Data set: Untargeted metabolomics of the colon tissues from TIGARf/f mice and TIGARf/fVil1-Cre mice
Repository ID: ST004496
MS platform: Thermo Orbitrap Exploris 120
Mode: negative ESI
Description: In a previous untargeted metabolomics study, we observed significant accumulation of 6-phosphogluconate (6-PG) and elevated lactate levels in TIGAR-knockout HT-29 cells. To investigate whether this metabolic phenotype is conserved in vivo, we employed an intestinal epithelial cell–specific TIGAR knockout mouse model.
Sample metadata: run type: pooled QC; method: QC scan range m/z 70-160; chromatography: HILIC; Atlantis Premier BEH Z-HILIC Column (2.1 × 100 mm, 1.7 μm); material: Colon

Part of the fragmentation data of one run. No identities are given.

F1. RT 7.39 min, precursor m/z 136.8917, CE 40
54.4272 87
58.8468 94
84.1643 112
93.0348 145
136.8920 999

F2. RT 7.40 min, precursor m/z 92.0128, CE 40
63.5084 196
65.0145 999
66.0099 917
67.5944 246
67.8782 193
82.5260 215

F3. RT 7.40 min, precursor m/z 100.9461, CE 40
63.9051 167
66.0590 189
100.9461 999

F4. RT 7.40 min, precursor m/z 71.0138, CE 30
71.0140 999

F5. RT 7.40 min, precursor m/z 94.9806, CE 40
55.1455 87
68.1141 78
72.4998 71
76.9701 999
94.9808 637

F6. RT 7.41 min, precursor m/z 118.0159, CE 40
50.9619 45
58.9193 47
66.0099 45
90.0098 332
100.9262 111
118.0160 999

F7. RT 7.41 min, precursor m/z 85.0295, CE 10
57.9935 556
85.0295 999

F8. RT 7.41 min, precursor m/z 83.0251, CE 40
56.6892 11
68.0016 72
83.0251 999

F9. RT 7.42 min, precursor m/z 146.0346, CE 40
61.9884 999
63.9925 23
66.0098 198
92.0129 41
118.0161 50
119.0236 53
146.0365 151

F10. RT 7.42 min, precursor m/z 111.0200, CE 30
110.1053 107
111.0001 176
111.0100 156
111.0202 999

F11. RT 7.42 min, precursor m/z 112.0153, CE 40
68.0017 999
112.0157 728

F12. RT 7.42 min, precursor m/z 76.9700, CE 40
52.4614 254
76.9702 999

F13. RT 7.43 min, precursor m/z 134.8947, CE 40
66.0098 224
92.0255 84
93.0206 56
108.0316 78
134.8946 999

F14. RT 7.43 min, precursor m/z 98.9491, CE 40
59.0139 468
59.2571 37
69.3925 37
98.9491 999

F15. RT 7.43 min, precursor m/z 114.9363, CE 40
58.8621 82
97.9319 102
114.9356 999

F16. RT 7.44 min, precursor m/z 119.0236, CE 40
61.9885 270
63.9486 78
66.0097 939
76.9701 999
78.9901 100
92.0132 227
93.0211 242
94.9807 336
101.9246 93

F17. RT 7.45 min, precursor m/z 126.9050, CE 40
59.0140 36
61.9886 58
126.9051 999

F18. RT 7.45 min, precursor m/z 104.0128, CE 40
52.6355 78
70.2351 81
70.3794 78
71.6798 70
104.0130 999

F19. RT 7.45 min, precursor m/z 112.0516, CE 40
52.1562 999
93.4000 968
97.2876 986

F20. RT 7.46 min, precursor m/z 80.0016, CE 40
58.9231 26
60.0045 22
63.7461 24
65.6232 28
68.7561 24
80.0016 999

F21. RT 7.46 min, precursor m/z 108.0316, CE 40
66.0099 791
66.2200 218
101.2537 208
108.0318 999

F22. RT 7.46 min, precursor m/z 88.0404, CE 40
62.5294 48
66.1686 46
78.3643 40
78.5897 43
79.4578 48
88.0405 999

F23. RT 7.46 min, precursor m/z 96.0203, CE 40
75.8157 21
96.0205 999

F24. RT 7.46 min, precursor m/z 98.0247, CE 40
51.6919 82
92.3842 82
98.0248 999

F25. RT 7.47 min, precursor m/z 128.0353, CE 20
62.9142 32
128.0354 999

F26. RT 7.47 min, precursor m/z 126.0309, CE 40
50.7062 264
51.3295 256
53.2506 240
96.9027 249
126.0312 999

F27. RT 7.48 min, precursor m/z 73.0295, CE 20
57.9933 999

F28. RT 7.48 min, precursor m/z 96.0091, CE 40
58.6476 127
96.0091 999

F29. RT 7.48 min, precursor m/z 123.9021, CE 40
79.9573 164
85.4820 106
98.3922 106
111.6991 108
112.5013 104
123.9022 999

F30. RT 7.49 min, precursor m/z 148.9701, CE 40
61.9886 814
63.9927 999
99.1358 157
137.9323 181
